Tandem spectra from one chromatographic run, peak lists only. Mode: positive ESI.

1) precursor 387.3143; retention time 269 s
70.0296:33 97.0445:7 114.0278:6 115.0581:100 116.0427:41 130.9750:6 133.0710:14 135.0891:4 141.0414:5 211.0622:8 318.1156:5 333.2826:7 335.1250:4 351.2908:6 352.2749:12 359.1584:16 370.2922:5 374.1819:26

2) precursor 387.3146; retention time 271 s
70.0294:19 84.0489:9 110.0427:9 115.0582:100 116.0427:42 120.0540:10 130.9758:21 133.0749:8 136.0512:6 143.0561:7 148.9878:12 150.9854:8 163.0866:6 166.9997:6 351.2934:11 352.2831:11 353.2917:8 374.1785:9

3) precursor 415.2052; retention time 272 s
91.0220:6 107.0559:10 117.0415:2 119.0574:100 120.0609:15 133.0385:3 135.0545:17

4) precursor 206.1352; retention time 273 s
77.0044:2 79.0202:11 103.0241:17 105.0401:100 106.0436:6

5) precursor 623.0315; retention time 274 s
269.9228:4 289.9294:7 331.9428:12 351.9518:9 353.9464:5 373.9567:4 393.9631:23 395.9603:5 413.9703:14 415.9662:13 455.9826:19 457.9783:7 475.9897:22 477.9855:37 540.0040:100 541.0056:9 558.0146:33 623.0317:89

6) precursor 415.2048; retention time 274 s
91.0224:5 107.0559:11 119.0576:100 120.0606:12 133.0382:3 135.0545:15 136.0563:2

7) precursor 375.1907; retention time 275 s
126.9943:3 154.9923:5 179.0314:9 194.0562:3 195.0634:5 211.0603:18 212.0635:4 287.0968:4 302.1214:7 319.1252:10 320.1268:2 343.1631:66 344.1663:19 345.1646:4 358.1871:100 359.1903:26 360.1878:5 375.1904:92

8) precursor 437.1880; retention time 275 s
70.0301:6 110.0418:7 115.0592:2 129.0757:4 136.0488:3 183.1283:2 203.1609:3 211.1257:2 226.1405:3 229.1381:3 303.1112:3 375.1885:3 397.1746:40 398.1775:8 415.1827:7 416.1928:3 435.2661:2 437.1869:100

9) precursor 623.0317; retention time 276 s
287.9344:4 289.9310:6 290.9153:5 331.9430:12 351.9502:10 353.9479:5 393.9637:24 395.9608:4 413.9700:16 415.9659:15 455.9826:20 457.9795:6 475.9888:23 477.9850:40 540.0036:100 541.0055:8 558.0146:35 623.0313:91

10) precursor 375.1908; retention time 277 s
126.9941:3 154.9921:5 179.0310:9 195.0635:5 211.0601:19 212.0637:4 287.0968:3 302.1217:8 315.1307:3 319.1250:11 320.1287:3 343.1633:69 344.1670:18 345.1620:4 358.1869:100 359.1902:28 360.1862:6 375.1901:98

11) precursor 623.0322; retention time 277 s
125.9642:5 289.9293:7 291.9262:5 331.9434:12 351.9505:9 353.9463:5 373.9557:5 393.9631:26 413.9701:17 415.9658:16 455.9823:21 457.9776:6 475.9886:23 477.9860:38 540.0039:100 541.0060:11 558.0152:33 623.0313:88

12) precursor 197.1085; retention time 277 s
70.0297:44 72.0458:8 92.9883:8 95.0184:7 98.0288:58 98.9447:19 100.0463:14 121.0013:16 124.0846:40 125.0421:9 141.1103:5 148.9867:7 153.0445:19 154.0501:100 169.1104:33 180.0793:9 195.0947:6 197.1087:44

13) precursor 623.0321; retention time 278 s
269.9231:4 289.9304:7 291.9255:4 331.9435:12 333.9393:4 351.9504:8 353.9468:4 393.9633:21 413.9701:14 415.9653:13 455.9827:19 457.9791:7 475.9898:20 477.9850:38 540.0036:100 541.0063:8 558.0150:32 623.0315:87

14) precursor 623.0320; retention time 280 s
269.9218:6 287.9349:5 289.9304:8 290.9148:5 331.9436:13 351.9507:9 353.9453:5 393.9634:23 413.9700:16 415.9658:14 455.9824:21 457.9775:7 475.9891:24 477.9846:39 540.0038:100 541.0057:10 558.0154:31 623.0313:82

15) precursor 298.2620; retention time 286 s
67.0190:2 69.0354:2 81.0363:5 83.0522:3 84.0485:3 93.0379:2 95.0539:12 107.0199:3 109.0705:7 110.0393:3 111.9986:3 155.0623:2 170.1683:2 225.0243:2 252.2531:100 253.2565:10 254.2634:2 283.0172:2

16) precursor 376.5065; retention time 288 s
84.0471:2 129.0760:3 130.9751:8 148.9873:8 167.0000:2 223.0310:6 255.2172:100 256.2205:15 320.2446:7 374.3176:8

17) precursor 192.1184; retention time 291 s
79.0201:13 103.0236:27 105.0405:100 116.9580:5 130.9753:6

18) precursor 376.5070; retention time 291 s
84.0485:2 110.0421:2 120.0517:2 129.0742:2 130.9759:7 148.9872:3 166.9998:3 171.0412:2 223.0322:7 255.2166:100 256.2195:17 263.1245:2 320.2447:11 333.1568:2 358.1876:2 374.3138:6

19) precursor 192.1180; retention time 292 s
79.0223:11 95.0176:6 98.0288:10 98.9429:5 103.0249:10 105.0401:100 106.0433:7 107.0300:5 149.0802:5

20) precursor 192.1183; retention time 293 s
77.0045:7 79.0204:14 98.9448:10 103.0238:24 105.0396:100 106.0431:13 107.0178:6 110.0417:6

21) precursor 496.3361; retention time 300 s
86.0643:11 104.0773:21 110.0427:8 120.0523:7 124.9734:9 129.0755:10 130.9755:10 148.9880:7 169.0743:7 184.0521:100 185.0576:8 313.2614:6 329.1941:5 419.1771:8 437.1829:7 475.2022:9 493.2127:8 496.3366:11

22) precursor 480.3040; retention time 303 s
98.9529:6 115.0568:8 120.0510:7 123.0899:7 130.9747:6 135.0917:6 154.9868:10 171.0531:5 173.0023:5 280.1115:5 283.2497:62 284.2510:11 308.2819:22 309.2834:12 313.2648:7 339.2792:100 340.2810:24 341.2849:5

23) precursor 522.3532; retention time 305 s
86.0638:6 104.0770:21 124.9723:8 184.0523:100 185.0557:7 339.2798:3 504.3407:3 522.3528:10

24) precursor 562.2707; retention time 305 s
70.0303:2 120.0513:3 129.0763:2 244.0668:7 283.2494:100 284.2538:32 285.2587:3 293.1963:18 482.3096:5

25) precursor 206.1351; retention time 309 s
77.0049:3 79.0204:10 103.0243:20 105.0400:100 106.0431:5

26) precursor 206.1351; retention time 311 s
77.0042:2 79.0207:11 95.0173:2 103.0241:16 105.0399:100 106.0432:7

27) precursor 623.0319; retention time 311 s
269.9218:4 287.9349:5 289.9312:7 290.9157:5 291.9263:5 331.9435:11 351.9507:8 393.9630:23 413.9706:14 415.9666:12 455.9828:19 457.9788:6 475.9896:23 477.9855:39 540.0035:100 541.0060:10 558.0151:32 623.0314:78

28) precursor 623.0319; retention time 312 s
289.9305:8 290.9142:5 331.9428:13 333.9387:5 351.9506:10 353.9465:5 373.9553:5 393.9633:24 413.9703:17 415.9657:15 455.9826:23 457.9784:7 475.9893:22 477.9853:36 540.0039:100 541.0063:10 558.0150:32 623.0309:84

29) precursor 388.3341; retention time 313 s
88.0440:5 114.0630:11 132.0755:66 133.0807:3 148.9874:2 150.0878:6 283.2500:100 284.2533:20 388.3355:12

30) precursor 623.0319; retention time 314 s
125.9647:5 289.9299:9 331.9433:14 351.9512:9 353.9461:6 373.9565:5 393.9636:25 395.9593:5 413.9701:16 415.9664:14 455.9830:22 457.9781:6 475.9890:25 477.9856:40 540.0038:100 541.0057:8 558.0143:35 623.0313:85

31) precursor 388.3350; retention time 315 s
70.0302:5 86.0637:6 88.0433:6 114.0618:17 130.9738:8 132.0756:81 133.0798:9 136.0488:5 143.0926:5 148.9859:5 150.0894:9 211.1302:4 225.0251:7 283.2502:100 284.2540:18 285.2545:4 388.3338:11

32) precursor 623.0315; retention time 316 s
269.9221:5 289.9301:9 291.9245:5 329.9474:5 331.9421:12 333.9398:4 351.9513:9 393.9635:25 413.9706:15 415.9657:13 455.9822:18 457.9792:6 475.9889:22 477.9843:38 540.0032:100 541.0060:8 558.0136:34 623.0311:79

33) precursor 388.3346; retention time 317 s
70.0286:4 109.0721:3 114.0624:6 120.0527:3 130.9751:4 132.0750:79 133.0787:6 150.0879:4 167.0312:6 207.0142:5 223.0463:15 225.0262:29 226.0265:5 281.0363:4 283.2501:100 284.2522:21 299.0492:7 388.3339:21

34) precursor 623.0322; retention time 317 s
125.9643:5 269.9230:5 289.9298:7 290.9146:5 331.9433:14 351.9504:10 353.9475:6 393.9631:25 413.9698:15 415.9662:14 455.9825:22 457.9782:8 475.9894:26 477.9848:40 540.0038:100 541.0071:9 558.0146:35 623.0321:80

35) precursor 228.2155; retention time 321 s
83.0516:4 88.0428:19 98.9464:5 102.0607:13 125.0435:8 228.2156:100

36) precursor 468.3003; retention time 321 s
70.0301:7 106.0364:9 107.0581:8 121.0725:7 127.0517:6 130.9747:7 134.0328:15 135.0909:5 143.0579:6 148.0553:8 150.0304:100 150.0904:13 151.0326:7 169.0807:5 212.0363:6 230.0486:11 432.2837:12 433.2888:9

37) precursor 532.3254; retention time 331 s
85.0526:5 102.0620:11 263.1180:10 311.2835:100 312.2873:20 408.3337:8 529.3552:10 532.3253:20

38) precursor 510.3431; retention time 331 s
70.0293:7 120.0506:4 136.0499:9 155.0587:9 183.1283:4 211.1255:12 217.1148:5 244.0691:4 244.1486:7 283.2492:5 309.2650:10 311.2829:100 312.2881:24 337.2118:5 341.2980:4 365.2107:4 507.3138:7 508.3292:4

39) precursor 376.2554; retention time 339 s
86.0275:12 91.0214:3 115.0252:3 117.0414:21 118.0438:3 119.0574:41 120.0601:6 129.0431:3 131.0586:13 143.0600:3 145.0768:100 146.0795:12 157.0777:6 159.0931:38 160.0968:6 171.0942:3 185.1115:10 376.2541:9

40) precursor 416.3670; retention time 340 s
70.0297:2 88.0432:5 114.0621:9 132.0756:75 133.0789:7 150.0883:7 251.0313:9 311.2836:100 312.2859:25 313.2898:3 416.3669:18

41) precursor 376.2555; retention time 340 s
86.0268:16 91.0225:5 98.0295:2 117.0418:25 119.0577:59 120.0612:7 129.0425:3 130.0486:2 131.0585:16 143.0589:3 145.0764:100 146.0799:13 157.0770:3 159.0935:42 160.0981:6 171.0927:3 185.1123:6 376.2532:7

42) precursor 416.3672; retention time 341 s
70.0304:3 88.0426:3 114.0627:14 132.0755:86 133.0792:6 150.0897:10 251.0316:6 307.0952:2 311.2832:100 312.2852:28 313.2879:3 416.3667:16

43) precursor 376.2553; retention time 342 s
86.0270:21 91.0213:4 98.0281:3 117.0411:22 118.0457:3 119.0573:68 120.0623:8 131.0590:17 132.0616:3 133.0749:3 143.0592:3 145.0761:100 146.0803:16 157.0771:4 159.0932:46 160.0954:6 185.1135:7 376.2523:9

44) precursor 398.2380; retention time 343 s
171.0907:3 273.3629:4 396.2345:3 398.2379:100

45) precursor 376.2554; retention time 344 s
86.0271:14 91.0220:3 117.0417:25 119.0574:59 120.0598:11 129.0404:4 130.0513:2 131.0578:10 133.0735:4 145.0762:100 146.0798:10 157.0789:2 159.0934:39 160.0980:9 185.1109:4 187.1258:2 204.1553:2 376.2544:5

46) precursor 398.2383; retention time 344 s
86.0627:4 110.0414:5 115.0489:4 157.0793:4 398.2370:100

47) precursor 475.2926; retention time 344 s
133.0780:2 251.0321:100 252.0362:10 307.0973:76 308.0998:15 309.1054:3 325.1083:2 363.1639:57 364.1665:19 419.2249:3 473.3251:2

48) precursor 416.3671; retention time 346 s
88.0427:5 114.0626:19 131.0613:2 132.0756:87 133.0802:7 150.0876:9 251.0271:3 311.2822:100 312.2856:22 313.2966:3 416.3676:15

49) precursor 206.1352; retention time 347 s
79.0204:11 103.0238:16 105.0400:100 106.0445:5

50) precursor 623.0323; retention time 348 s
289.9303:7 290.9160:5 331.9438:13 351.9507:11 353.9470:6 373.9558:5 393.9635:27 395.9593:5 413.9704:17 415.9655:15 455.9823:22 457.9781:7 475.9897:25 477.9849:40 540.0039:100 541.0064:9 558.0155:33 623.0316:72

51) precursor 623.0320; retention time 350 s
269.9225:6 289.9306:8 290.9146:6 331.9436:16 351.9507:11 373.9565:6 393.9629:27 395.9577:6 413.9706:17 415.9657:16 455.9827:24 457.9800:7 475.9892:25 477.9857:41 540.0038:100 541.0054:10 558.0142:35 623.0322:73

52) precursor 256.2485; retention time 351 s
74.0231:1 88.0432:10 97.0318:1 102.0615:6 114.0648:1 116.0786:6 121.0727:1 130.0940:2 144.1124:2 256.2481:100

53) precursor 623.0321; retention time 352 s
287.9348:6 289.9297:7 329.9485:5 331.9434:15 351.9504:9 353.9462:6 373.9557:5 393.9630:26 413.9706:14 415.9666:15 455.9828:22 457.9780:5 475.9896:26 477.9853:39 540.0040:100 541.0064:9 558.0155:34 623.0317:76

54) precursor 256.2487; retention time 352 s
74.0280:2 88.0429:17 97.0324:2 102.0612:13 103.0608:2 116.0801:3 130.0953:5 130.9769:2 171.0741:2 172.1486:2 212.2211:2 256.2491:100

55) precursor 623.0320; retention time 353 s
269.9231:5 287.9346:5 289.9308:8 331.9440:14 351.9512:10 393.9635:23 395.9590:5 413.9709:17 415.9666:15 455.9831:22 457.9785:6 475.9905:24 477.9844:40 478.9840:5 540.0043:100 541.0062:10 558.0154:35 623.0315:73

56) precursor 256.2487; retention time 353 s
88.0427:13 102.0605:5 256.2483:100

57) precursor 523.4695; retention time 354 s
95.0545:8 109.0714:11 178.1199:6 263.1215:7 311.2838:100 312.2867:13 325.2982:6 520.2520:7 521.2628:5 523.4695:12

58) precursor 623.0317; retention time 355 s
289.9306:8 290.9140:5 331.9438:13 351.9500:10 353.9473:6 373.9561:5 393.9635:27 395.9593:5 413.9711:16 415.9659:15 455.9828:23 457.9778:6 475.9887:25 477.9851:38 540.0034:100 541.0052:10 558.0149:34 623.0311:74

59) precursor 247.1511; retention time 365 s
103.0243:11 107.0321:9 120.0522:16 121.0557:5 124.0596:100 125.0622:6 148.0628:21 154.0503:18

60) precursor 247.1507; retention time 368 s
83.0279:6 93.0375:8 98.0317:9 103.0236:5 107.0313:8 120.0538:29 124.0594:100 125.0618:11 144.0544:6 148.0622:29 153.0419:6 154.0516:21 165.0899:10

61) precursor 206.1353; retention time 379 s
77.0044:3 79.0206:11 95.0177:2 103.0240:20 105.0400:100 106.0434:9

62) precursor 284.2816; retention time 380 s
69.0334:2 88.0434:14 97.0349:3 102.0609:6 114.0634:2 116.0784:5 121.0727:2 130.0969:3 158.1307:4 284.2816:100

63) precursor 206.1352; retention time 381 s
77.0052:2 79.0209:11 103.0239:14 105.0400:100 106.0428:6

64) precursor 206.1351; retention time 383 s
79.0208:12 103.0239:17 105.0401:100 106.0436:5

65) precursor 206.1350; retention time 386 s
79.0205:11 103.0240:14 105.0400:100 106.0438:6

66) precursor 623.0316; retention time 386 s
287.9344:5 289.9306:8 291.9275:5 331.9434:12 351.9505:9 353.9464:5 393.9636:24 395.9597:4 413.9706:16 415.9665:16 455.9829:21 457.9795:7 475.9895:22 477.9853:38 540.0042:100 541.0062:10 558.0150:35 623.0314:84

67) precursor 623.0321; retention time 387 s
269.9233:5 289.9301:8 291.9265:6 331.9439:13 333.9407:5 351.9501:11 373.9553:5 393.9631:27 413.9701:16 415.9660:14 455.9830:21 457.9790:7 475.9899:26 477.9851:42 540.0037:100 541.0071:10 558.0143:37 623.0312:73

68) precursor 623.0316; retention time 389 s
287.9344:5 289.9300:7 329.9473:5 331.9439:13 351.9510:9 353.9460:5 393.9629:24 395.9592:5 413.9703:15 415.9665:15 455.9817:20 457.9777:7 475.9889:25 477.9854:41 540.0037:100 541.0057:9 558.0143:34 623.0314:82

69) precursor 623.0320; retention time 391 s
269.9235:7 287.9351:5 289.9305:9 291.9257:5 331.9437:15 351.9525:9 373.9572:6 393.9636:26 413.9711:17 415.9660:15 455.9832:22 457.9783:7 475.9901:25 477.9858:39 540.0040:100 541.0038:9 558.0151:34 623.0322:79

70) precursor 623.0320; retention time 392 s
287.9343:5 289.9301:6 329.9489:5 331.9431:14 333.9407:5 351.9510:11 373.9558:5 393.9637:25 413.9708:16 415.9649:14 455.9824:21 457.9785:7 475.9892:24 477.9852:40 540.0038:100 541.0050:9 558.0156:32 623.0319:75

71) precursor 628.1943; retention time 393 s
167.0334:10 223.0454:45 224.0462:8 225.0253:29 266.9853:12 281.0374:16 284.9966:49 285.9966:12 299.0503:53 300.0495:19 301.0485:10 341.0099:9 355.0605:100 356.0609:36 357.0581:20 359.0202:23 360.0204:8 371.0912:12

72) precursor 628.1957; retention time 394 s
73.0124:16 223.0465:64 224.0481:16 225.0254:42 226.0258:13 266.9856:12 281.0370:16 284.9973:56 285.9974:16 299.0499:64 300.0495:23 301.0479:13 355.0608:100 356.0621:42 357.0571:29 359.0191:31 371.0930:16 625.0410:10

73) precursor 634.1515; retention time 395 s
194.9840:21 223.0434:12 224.0451:12 225.0258:16 226.0310:12 227.0200:13 284.9942:13 285.9961:12 286.9957:13 299.0467:13 300.0449:13 301.0479:20 356.0621:16 357.0614:32 358.0593:25 359.0576:15 362.0141:10 634.1519:100

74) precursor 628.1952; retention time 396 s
223.0453:64 224.0478:21 225.0272:39 227.0175:12 266.9856:18 281.0371:19 284.9965:71 285.9991:17 299.0498:82 300.0496:20 301.0453:14 355.0616:100 356.0605:50 357.0601:26 359.0202:34 360.0186:16 371.0937:15 625.0426:21

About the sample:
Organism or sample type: Micrococcus sp.
Mass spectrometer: impact HD
Setting: human skin isolate
Medium: TSB
Material: culture extract of skin isolate
Extract: SPE HLB, 100% MeOH elution
Dataset: Human Skin Microbiome Isolates
